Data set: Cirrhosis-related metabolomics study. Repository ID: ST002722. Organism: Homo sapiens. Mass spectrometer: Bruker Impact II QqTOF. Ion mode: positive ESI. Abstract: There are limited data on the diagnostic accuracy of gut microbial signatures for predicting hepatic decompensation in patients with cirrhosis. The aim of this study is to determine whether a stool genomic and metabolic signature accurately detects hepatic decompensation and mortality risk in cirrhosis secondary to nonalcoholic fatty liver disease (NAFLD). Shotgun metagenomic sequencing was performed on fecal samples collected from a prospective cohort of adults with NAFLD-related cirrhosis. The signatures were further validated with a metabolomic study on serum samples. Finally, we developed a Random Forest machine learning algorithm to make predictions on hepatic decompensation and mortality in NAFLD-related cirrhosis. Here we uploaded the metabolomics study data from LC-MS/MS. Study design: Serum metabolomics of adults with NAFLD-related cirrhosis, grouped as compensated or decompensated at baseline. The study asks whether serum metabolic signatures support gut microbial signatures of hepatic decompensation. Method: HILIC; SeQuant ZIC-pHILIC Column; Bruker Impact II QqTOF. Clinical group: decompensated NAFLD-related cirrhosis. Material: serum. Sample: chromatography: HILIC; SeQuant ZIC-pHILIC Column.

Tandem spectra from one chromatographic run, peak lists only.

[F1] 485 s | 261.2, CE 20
strong (>30%): 118.1 144.1
medium (5-30%): 145.1

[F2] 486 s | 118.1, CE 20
strong (>30%): 118.1

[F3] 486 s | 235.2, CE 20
strong (>30%): 118.1
medium (5-30%): 119.1

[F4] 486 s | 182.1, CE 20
strong (>30%): 69.0 129.1
medium (5-30%): 99.0

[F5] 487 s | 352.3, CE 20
strong (>30%): 118.1 235.2
medium (5-30%): 119.1
weak (<5%): 236.2

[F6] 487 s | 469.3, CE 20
strong (>30%): 118.1 235.2
medium (5-30%): 236.2 352.2

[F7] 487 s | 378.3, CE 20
strong (>30%): 118.1 144.1 261.2 264.3
medium (5-30%): 235.2

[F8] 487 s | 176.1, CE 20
strong (>30%): 118.1
medium (5-30%): 119.1

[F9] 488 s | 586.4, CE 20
strong (>30%): 235.2 352.3 469.3

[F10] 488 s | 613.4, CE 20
strong (>30%): 496.3 613.4
medium (5-30%): 497.3

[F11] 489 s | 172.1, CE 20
strong (>30%): 114.1

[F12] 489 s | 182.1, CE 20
strong (>30%): 69.0
medium (5-30%): 99.0 129.1

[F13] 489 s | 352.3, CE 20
strong (>30%): 118.1 235.2
weak (<5%): 119.1 236.2

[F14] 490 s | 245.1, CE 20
strong (>30%): 118.1 125.0 155.1 179.0 209.1

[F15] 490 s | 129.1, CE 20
strong (>30%): 84.1
medium (5-30%): 84.0

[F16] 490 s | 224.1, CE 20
strong (>30%): 69.0 138.1

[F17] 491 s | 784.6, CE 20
strong (>30%): 184.1 782.6 784.6

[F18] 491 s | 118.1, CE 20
strong (>30%): 118.1

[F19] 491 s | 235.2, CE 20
strong (>30%): 118.1
medium (5-30%): 119.1

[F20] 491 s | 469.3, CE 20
strong (>30%): 118.1 235.2
medium (5-30%): 236.2 352.2

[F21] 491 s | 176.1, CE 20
strong (>30%): 118.1
medium (5-30%): 119.1

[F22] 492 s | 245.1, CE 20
strong (>30%): 82.0 118.1 125.0 155.1 167.1 191.1 209.1
medium (5-30%): 96.0 120.0 139.1 148.0 163.1 179.1

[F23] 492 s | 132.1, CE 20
strong (>30%): 84.1
medium (5-30%): 73.1 85.1 130.1 132.1

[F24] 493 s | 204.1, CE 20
strong (>30%): 138.1

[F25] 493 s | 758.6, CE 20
strong (>30%): 184.1 758.6
medium (5-30%): 185.1
weak (<5%): 756.6

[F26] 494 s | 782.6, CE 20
strong (>30%): 184.1 782.6

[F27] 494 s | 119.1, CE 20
strong (>30%): 118.1
medium (5-30%): 119.1

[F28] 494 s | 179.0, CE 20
strong (>30%): 69.0 119.1

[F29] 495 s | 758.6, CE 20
strong (>30%): 184.1 758.6
medium (5-30%): 185.1
weak (<5%): 756.6

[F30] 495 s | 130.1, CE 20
strong (>30%): 84.1
medium (5-30%): 85.1 130.1
weak (<5%): 67.1 69.1

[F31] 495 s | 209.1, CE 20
strong (>30%): 125.0

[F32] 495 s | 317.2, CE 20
strong (>30%): 84.1 317.2
medium (5-30%): 254.2

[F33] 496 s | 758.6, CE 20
strong (>30%): 184.1 758.6
medium (5-30%): 756.6
weak (<5%): 185.1

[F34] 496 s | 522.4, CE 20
strong (>30%): 104.1 184.1 520.3 522.4
medium (5-30%): 105.1 185.1 506.4

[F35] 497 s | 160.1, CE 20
strong (>30%): 102.1

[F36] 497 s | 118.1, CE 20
strong (>30%): 118.1
weak (<5%): 72.1

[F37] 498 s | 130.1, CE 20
strong (>30%): 84.1
medium (5-30%): 85.1 130.1

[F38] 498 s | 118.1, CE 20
strong (>30%): 118.1
medium (5-30%): 72.1

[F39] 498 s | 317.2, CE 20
strong (>30%): 84.1 317.2
medium (5-30%): 85.1 129.1 130.1 254.2
weak (<5%): 299.2

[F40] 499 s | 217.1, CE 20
strong (>30%): 70.1 84.0 113.1 114.1 130.1 159.1
